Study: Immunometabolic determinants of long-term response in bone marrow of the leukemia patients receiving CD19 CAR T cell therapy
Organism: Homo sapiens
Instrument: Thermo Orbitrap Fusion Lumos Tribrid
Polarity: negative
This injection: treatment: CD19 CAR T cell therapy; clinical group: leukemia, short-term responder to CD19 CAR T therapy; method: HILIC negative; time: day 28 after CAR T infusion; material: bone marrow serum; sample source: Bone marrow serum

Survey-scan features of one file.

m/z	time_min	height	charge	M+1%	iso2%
286.9123	8.38	5.2e5	-	-	-
388.0615	8.38	4.2e5	1	13	-
210.9317	8.38	4.1e5	-	-	-
288.9093	8.38	2.2e5	-	-	-
470.0650	8.38	1.1e5	-	-	-
282.0135	8.38	9.9e4	-	-	-
339.2002	8.38	9.1e4	-	-	-
209.9344	8.38	9.0e4	-	-	-
313.9315	8.38	7.2e4	-	-	-
210.9694	8.38	7.1e4	-	-	-
364.8900	8.38	6.8e4	-	-	-
471.0993	8.39	6.5e5	1	18	-
449.1174	8.39	4.6e5	1	17	-
98.0251	8.39	4.4e5	-	-	-
140.0722	8.39	2.1e5	-	-	-
194.9061	8.39	2.0e5	-	-	-
240.0288	8.39	8.7e4	-	-	-
311.0116	8.39	8.4e4	-	-	-
553.1031	8.39	7.4e4	-	-	-
203.0761	8.40	5.9e5	1	11	-
427.1352	8.40	2.3e5	-	-	-
316.0662	8.40	1.3e5	-	-	-
202.0729	8.40	1.2e5	-	-	-
405.1533	8.40	1.2e5	-	-	-
102.0563	8.41	1.1e6	1	7	-
235.9538	8.41	1.1e5	-	-	-
310.9026	8.42	1.8e5	-	-	-
279.0991	8.42	1.1e5	-	-	-
261.0885	8.42	8.4e4	-	-	-
256.9611	8.43	4.3e5	-	-	-
177.0407	8.43	3.9e5	1	8	-
254.9614	8.43	3.1e5	-	-	-
314.9287	8.43	2.2e5	1	19	24
234.9215	8.43	2.0e5	-	-	-
301.0812	8.43	1.0e5	-	-	-
259.0437	8.43	9.7e4	-	-	-
98.9720	8.43	9.5e4	-	-	-
336.9104	8.43	9.4e4	-	-	-
293.8915	8.43	9.3e4	-	-	-
370.8695	8.43	9.1e4	-	-	-
334.9390	8.43	8.8e4	-	-	-
336.9647	8.43	8.8e4	-	-	-
374.8954	8.43	7.5e4	-	-	-
396.9315	8.43	6.7e4	-	-	-
238.0583	8.43	2.0e5	-	-	-
260.0402	8.43	1.9e5	-	-	-
232.0263	8.43	1.3e5	-	-	-
246.0418	8.43	1.1e5	-	-	-
236.9529	8.43	1.0e5	-	-	-
150.0422	8.43	7.5e4	-	-	-
342.0434	8.43	7.4e4	-	-	-
195.0888	8.44	3.0e5	1	9	-
309.0682	8.44	2.3e5	-	-	-
203.1037	8.44	1.6e5	-	-	-
319.0271	8.45	1.1e6	-	-	-
164.0387	8.45	4.1e5	-	-	-
150.0231	8.45	3.4e5	-	-	-
332.0900	8.45	1.5e5	-	-	-
318.0742	8.45	1.2e5	-	-	-
363.1400	8.45	1.0e5	-	-	-
163.0248	8.46	1.6e5	-	-	-
451.1475	8.46	9.1e4	-	-	-
131.0351	8.47	2.1e5	-	-	-
570.2168	8.47	1.6e5	1	23	-
125.0356	8.47	1.4e5	-	-	-
475.1476	8.47	9.0e4	1	18	-
259.1300	8.47	7.2e4	-	-	-
291.1311	8.48	1.2e6	1	11	-
195.0449	8.48	1.1e6	1	6	-
121.0444	8.48	8.4e5	1	4	-
146.0589	8.48	7.3e5	1	5	-
117.0193	8.48	6.6e5	1	5	-
109.0407	8.48	4.9e5	1	6	-
101.0720	8.48	4.5e5	-	-	-
296.9947	8.48	3.4e5	1	14	-
314.0213	8.48	3.2e5	1	17	-
374.0425	8.48	2.5e5	1	20	-
171.0663	8.48	2.1e5	-	-	-
84.0455	8.48	2.0e5	-	-	-
329.0871	8.48	1.9e5	1	15	-
173.0091	8.48	1.7e5	-	-	-
111.0088	8.48	1.6e5	-	-	-
258.0619	8.48	1.4e5	-	-	-
82.0298	8.48	1.1e5	-	-	-
493.1207	8.48	1.1e5	-	-	-
114.0276	8.48	9.7e4	-	-	-
77.0546	8.48	9.2e4	-	-	-
86.0247	8.48	8.8e4	-	-	-
144.8215	8.48	7.9e4	-	-	-
73.0295	8.49	7.5e5	1	9	-
161.0091	8.49	2.9e5	-	-	-
649.2166	8.50	1.6e5	1	29	-
371.0717	8.51	1.6e5	-	-	-
162.0155	8.51	1.4e5	-	-	-
265.0207	8.51	8.4e4	-	-	-
319.0271	8.52	1.2e6	1	10	7
395.1161	8.52	3.3e5	1	14	-
203.0205	8.52	3.0e5	1	6	33
230.0394	8.52	1.5e5	-	-	-
356.1554	8.52	9.9e4	-	-	-
167.0438	8.52	7.0e4	-	-	-
188.1041	8.53	2.9e5	-	-	-
293.1144	8.53	2.2e5	-	-	-
145.0582	8.53	1.7e5	-	-	-
397.0046	8.53	1.4e5	-	-	-
378.9940	8.53	1.1e5	-	-	-
145.0978	8.53	9.8e4	-	-	-
440.1378	8.54	3.7e5	1	13	-
446.1518	8.55	6.5e5	1	18	-
399.1111	8.55	4.6e5	1	10	-
487.1785	8.55	3.5e5	1	18	-
272.9946	8.55	3.1e5	1	8	-
358.0846	8.55	2.4e5	-	-	-
354.0896	8.55	2.4e5	-	-	-
182.0126	8.55	1.9e5	-	-	-
279.0003	8.55	1.8e5	1	14	-
313.0632	8.55	1.5e5	-	-	-
279.9971	8.55	1.4e5	-	-	-
481.1144	8.55	9.2e4	-	-	-
72.0090	8.55	8.7e4	-	-	-
526.1361	8.55	8.3e4	-	-	-
344.1101	8.55	8.3e4	-	-	-
567.1632	8.55	7.4e4	-	-	-
440.0879	8.55	7.2e4	-	-	-
337.9675	8.56	1.7e5	-	-	-
320.0476	8.56	1.2e5	-	-	-
161.9940	8.56	1.1e5	-	-	-
186.0384	8.56	8.3e5	1	5	-
355.9780	8.56	2.4e5	1	13	15
189.0129	8.56	1.6e5	-	-	-
268.0415	8.56	1.2e5	-	-	-
286.9119	8.57	1.9e5	-	-	-
350.0447	8.57	6.9e4	-	-	-
309.0682	8.58	1.4e5	-	-	-
148.0615	8.59	1.7e5	-	-	-
145.0508	8.59	8.1e4	-	-	-
258.0707	8.60	6.9e5	1	7	-
299.0973	8.61	1.0e6	1	9	-
284.0987	8.61	5.1e5	1	12	-
325.1254	8.61	2.3e5	-	-	-
453.1331	8.61	1.2e5	-	-	-
381.1007	8.61	9.9e4	-	-	-
377.0558	8.61	8.4e4	-	-	-
99.0087	8.61	8.4e4	-	-	-
369.0828	8.61	7.2e4	-	-	-
213.0492	8.62	1.2e6	1	6	-
174.0408	8.62	8.1e5	1	7	-
114.0196	8.62	7.4e5	1	5	-
311.1098	8.62	7.1e5	1	10	-
161.0456	8.62	6.7e5	1	7	-
305.0115	8.62	4.1e5	1	11	-
87.0088	8.62	3.6e5	-	-	-
95.0250	8.62	2.2e5	-	-	-
295.0524	8.62	2.0e5	-	-	-
367.0849	8.62	1.6e5	-	-	-
293.0491	8.62	1.4e5	-	-	-
439.1176	8.62	1.3e5	-	-	-
242.0518	8.62	1.3e5	-	-	-
269.0878	8.62	1.2e5	-	-	-
189.0048	8.62	1.1e5	-	-	-
132.0432	8.62	9.3e4	-	-	-
125.0244	8.62	8.8e4	-	-	-
382.9889	8.62	8.0e4	-	-	-
111.0200	8.62	6.8e4	-	-	-
130.0510	8.62	6.7e4	-	-	-
473.1628	8.64	5.1e5	1	17	-
308.0988	8.64	3.2e5	-	-	-
188.0565	8.64	2.3e5	-	-	-
221.0667	8.64	1.9e5	-	-	-
341.1090	8.64	1.4e5	-	-	-
161.0568	8.64	1.0e5	-	-	-
303.0699	8.64	7.0e4	-	-	-
377.0857	8.65	4.6e5	1	15	32
167.9972	8.65	4.2e5	-	-	-
259.0128	8.65	3.2e5	-	-	-
404.1050	8.65	1.4e5	-	-	-
227.1038	8.65	1.3e5	1	13	-
329.1081	8.65	1.2e5	-	-	-
189.9792	8.65	8.7e4	-	-	-
317.0549	8.65	7.0e4	-	-	-
257.0756	8.66	1.2e5	-	-	-
349.0378	8.66	8.4e4	-	-	-
328.1240	8.67	6.1e5	1	10	-
372.1502	8.67	9.7e4	-	-	-
296.0518	8.67	9.7e4	-	-	-
410.1273	8.67	7.3e4	-	-	-
349.1843	8.67	5.1e5	-	-	-
165.0405	8.67	3.6e5	1	6	-
348.0537	8.67	3.4e5	1	14	-
342.1396	8.67	3.3e5	1	10	-
411.1267	8.67	1.9e5	-	-	-
453.1696	8.67	1.7e5	-	-	-
301.1130	8.67	1.1e5	-	-	-
516.2050	8.67	1.0e5	-	-	-
157.0618	8.67	8.8e4	-	-	-
227.1150	8.68	7.2e5	1	9	-
338.0948	8.68	3.3e5	1	11	-
147.0299	8.68	2.7e5	-	-	-
232.0470	8.68	1.5e5	-	-	-
162.0772	8.68	1.2e5	-	-	-
249.0970	8.68	1.1e5	-	-	-
420.0981	8.68	9.4e4	-	-	-
375.1298	8.68	7.8e4	-	-	-
259.0660	8.68	7.2e4	-	-	-
325.1141	8.70	2.9e5	1	14	-
361.0909	8.70	1.6e5	-	-	-
129.0193	8.72	1.6e5	-	-	-
401.1303	8.72	8.9e4	-	-	-
252.9785	8.72	8.2e4	-	-	-
276.9939	8.72	7.2e4	-	-	-
256.9610	8.73	3.7e5	-	-	-
96.9762	8.73	2.9e5	-	-	-
245.1143	8.73	2.1e5	-	-	-
250.9816	8.73	2.0e5	-	-	-
267.0963	8.73	1.3e5	-	-	-
194.9059	8.73	1.2e5	-	-	-
115.0036	8.74	3.6e5	-	-	-
223.0200	8.74	2.2e5	-	-	-
197.0067	8.74	9.4e4	-	-	-
208.9346	8.75	7.4e5	-	-	-
155.0017	8.75	4.3e5	-	-	-
205.0829	8.75	4.1e5	1	9	-
210.9314	8.75	3.2e5	-	-	-
314.9281	8.75	2.5e5	-	-	-
292.9459	8.75	1.8e5	-	-	-
309.1087	8.75	1.3e5	-	-	-
336.9099	8.75	1.1e5	1	19	-
288.9467	8.75	7.6e4	-	-	-
254.9816	8.76	1.2e6	1	6	4
154.9474	8.76	6.1e5	-	-	-
196.9943	8.76	5.6e5	-	-	-
292.8915	8.76	4.4e5	-	-	-
286.9120	8.76	3.8e5	-	-	-
174.9541	8.76	2.7e5	-	-	-
233.9242	8.76	2.4e5	1	12	-
310.9022	8.76	2.1e5	-	-	-
305.0231	8.76	2.1e5	1	8	-
234.9213	8.76	2.1e5	-	-	-
288.9089	8.76	1.8e5	-	-	-
141.0202	8.76	1.4e5	-	-	-
235.9536	8.76	1.1e5	-	-	-
370.8689	8.76	1.1e5	-	-	-
262.9896	8.76	8.7e4	-	-	-
313.9310	8.76	8.1e4	-	-	-
209.9341	8.76	7.8e4	-	-	-
396.9310	8.76	7.1e4	-	-	-
276.9635	8.76	6.9e4	-	-	-
171.0275	8.76	6.8e4	-	-	-
254.9611	8.77	3.2e5	-	-	-
141.0218	8.77	1.5e5	-	-	-
194.9887	8.77	1.5e5	-	-	-
382.1006	8.77	1.3e5	-	-	-
387.0263	8.77	9.5e4	-	-	-
374.8948	8.77	8.4e4	1	22	-
146.9659	8.77	8.3e4	-	-	-
334.9386	8.77	8.1e4	-	-	-
234.9758	8.78	6.2e5	1	6	35
173.9575	8.78	2.4e5	1	16	10
358.9462	8.78	1.3e5	1	14	18
286.9508	8.78	1.3e5	-	-	-
293.8912	8.78	9.4e4	-	-	-
336.9643	8.78	8.7e4	-	-	-
267.0722	8.78	7.9e4	-	-	-
156.9909	8.78	7.7e4	-	-	-
127.0013	8.78	7.2e4	-	-	-
299.0062	8.78	6.7e4	-	-	-
276.9429	8.79	1.5e5	-	-	-
210.9691	8.79	8.7e4	-	-	-
171.0064	8.80	1.9e5	-	-	-
396.1150	8.80	1.0e5	-	-	-
166.9837	8.81	1.8e5	-	-	-
190.0833	8.81	7.3e4	-	-	-
194.9399	8.81	7.2e4	-	-	-
139.0377	8.82	3.7e5	1	6	-
287.0125	8.82	2.1e5	-	-	-
269.0019	8.83	8.4e5	-	-	-
203.0302	8.83	3.9e5	1	7	-
205.0093	8.83	3.8e5	1	8	-
137.0584	8.83	2.7e5	-	-	-
269.9837	8.83	2.2e5	1	9	-
285.0332	8.83	1.8e5	1	11	-
349.0259	8.83	1.7e5	-	-	-
351.0052	8.83	1.3e5	-	-	-
414.9978	8.83	1.0e5	-	-	-
284.9759	8.83	6.7e4	-	-	-
152.0023	8.84	7.8e4	-	-	-
319.9799	8.84	6.9e4	-	-	-
176.0441	8.85	2.0e5	-	-	-
256.0680	8.85	1.1e5	-	-	-
258.0472	8.87	1.1e5	-	-	-
234.9213	8.87	1.1e5	-	-	-
232.9247	8.88	9.0e5	-	-	-
250.0809	8.88	1.7e5	-	-	-
98.9719	8.88	1.4e5	-	-	-
286.9509	8.88	1.2e5	-	-	-
235.9536	8.88	6.8e4	-	-	-
288.9089	8.88	6.8e4	-	-	-
168.0778	8.89	8.6e5	1	9	-
208.9345	8.89	3.9e5	-	-	-
131.0350	8.89	1.8e5	-	-	-
275.0385	8.89	1.8e5	1	12	-
286.9120	8.89	1.6e5	-	-	-
210.9314	8.89	1.6e5	-	-	-
310.9022	8.89	1.2e5	-	-	-
370.0870	8.89	7.4e4	-	-	-
131.0462	8.90	9.4e5	-	-	-
236.0653	8.90	3.1e5	-	-	-
508.7452	8.90	2.7e5	2	49	-
213.0493	8.90	1.5e5	-	-	-
331.1138	8.90	1.2e5	-	-	-
232.9793	8.90	1.2e5	-	-	-
396.1148	8.90	8.7e4	-	-	-
178.0721	8.90	8.6e4	-	-	-
308.0978	8.90	8.3e4	-	-	-
305.0118	8.90	8.2e4	-	-	-
253.0500	8.91	1.4e5	-	-	-
267.0721	8.91	1.4e5	-	-	-
231.0986	8.91	7.9e4	-	-	-
617.7385	8.92	1.0e6	2	65	-
270.0030	8.92	4.7e5	-	-	-
138.9707	8.92	2.8e5	-	-	-
271.9985	8.92	1.9e5	-	-	-
628.7298	8.92	1.5e5	-	-	-
239.1150	8.92	1.1e5	-	-	-
175.0360	8.92	1.1e5	-	-	-
156.9975	8.92	1.0e5	-	-	-
228.9966	8.92	8.5e4	-	-	-
210.9691	8.92	7.3e4	-	-	-
93.0458	8.93	9.0e4	-	-	-
328.0275	8.93	8.3e4	-	-	-
225.0187	8.93	8.0e4	-	-	-
128.0352	8.94	7.5e5	1	16	-
102.0559	8.94	7.0e5	1	15	-
165.0405	8.94	1.7e5	-	-	-
257.1255	8.94	1.0e5	-	-	-
103.0037	8.94	6.9e4	-	-	-
250.0309	8.94	7.6e5	1	8	-
345.0794	8.94	1.7e5	-	-	-
332.0342	8.94	1.4e5	-	-	-
441.0485	8.94	7.1e4	-	-	-
168.0278	8.95	1.1e6	1	6	-
228.0490	8.95	4.3e5	1	7	-
323.0974	8.95	3.2e5	1	11	-
371.0007	8.95	2.4e5	-	-	-
528.0807	8.95	2.0e5	-	-	-
357.0353	8.95	1.9e5	-	-	-
147.0299	8.95	1.6e5	-	-	-
353.0280	8.95	1.3e5	-	-	-
349.0190	8.95	1.3e5	-	-	-
168.9812	8.95	1.2e5	-	-	-
375.0191	8.95	1.2e5	-	-	-
372.9965	8.95	1.0e5	-	-	-
244.0140	8.95	8.4e4	-	-	-
379.0173	8.95	8.3e4	-	-	-
147.0428	8.95	8.2e4	-	-	-
261.9867	8.95	7.5e4	-	-	-
369.0004	8.95	7.5e4	-	-	-
231.0235	8.95	7.4e4	-	-	-
331.0461	8.95	7.2e4	-	-	-
239.0344	8.96	1.6e5	-	-	-
266.0048	8.97	3.0e5	1	30	-
191.0673	8.97	2.6e5	-	-	-
696.7737	8.97	2.6e5	1	33	-
287.9867	8.97	2.1e5	-	-	-
661.2549	8.98	2.1e5	2	74	-
201.1357	8.98	2.0e5	-	-	-
341.9662	8.98	1.3e5	1	25	-
288.9958	8.98	1.0e5	-	-	-
269.9838	8.98	8.7e4	-	-	-
309.9688	8.98	8.7e4	-	-	-
135.0299	8.99	1.2e6	1	4	-
416.1791	8.99	4.1e5	-	-	-
236.0776	8.99	3.0e5	-	-	-
160.0615	8.99	2.5e5	-	-	-
353.0103	8.99	1.6e5	-	-	-
207.0146	8.99	1.2e5	-	-	-
244.0227	8.99	7.7e4	-	-	-
274.0211	9.00	1.8e5	-	-	-
260.9757	9.00	1.5e5	-	-	-
273.1204	9.00	1.1e5	-	-	-
275.0078	9.00	7.0e4	-	-	-
216.9284	9.01	8.3e5	-	-	-
194.9466	9.01	6.5e5	-	-	-
178.9727	9.01	5.8e5	-	-	-
336.8876	9.01	5.6e5	-	-	-
198.9179	9.01	5.0e5	-	-	-
174.9469	9.01	4.8e5	-	-	-
176.9360	9.01	4.8e5	-	-	-
314.9056	9.01	3.1e5	-	-	-
311.1688	9.01	1.8e5	-	-	-
252.0391	9.01	1.8e5	-	-	-
298.9317	9.01	1.7e5	-	-	-
318.8769	9.01	1.6e5	-	-	-
282.9577	9.01	1.6e5	-	-	-
456.8466	9.01	1.5e5	-	-	-
173.0091	9.01	1.5e5	-	-	-
234.9138	9.01	1.3e5	-	-	-
254.9133	9.01	9.7e4	-	-	-
434.8645	9.01	9.6e4	-	-	-
238.9105	9.01	8.8e4	-	-	-
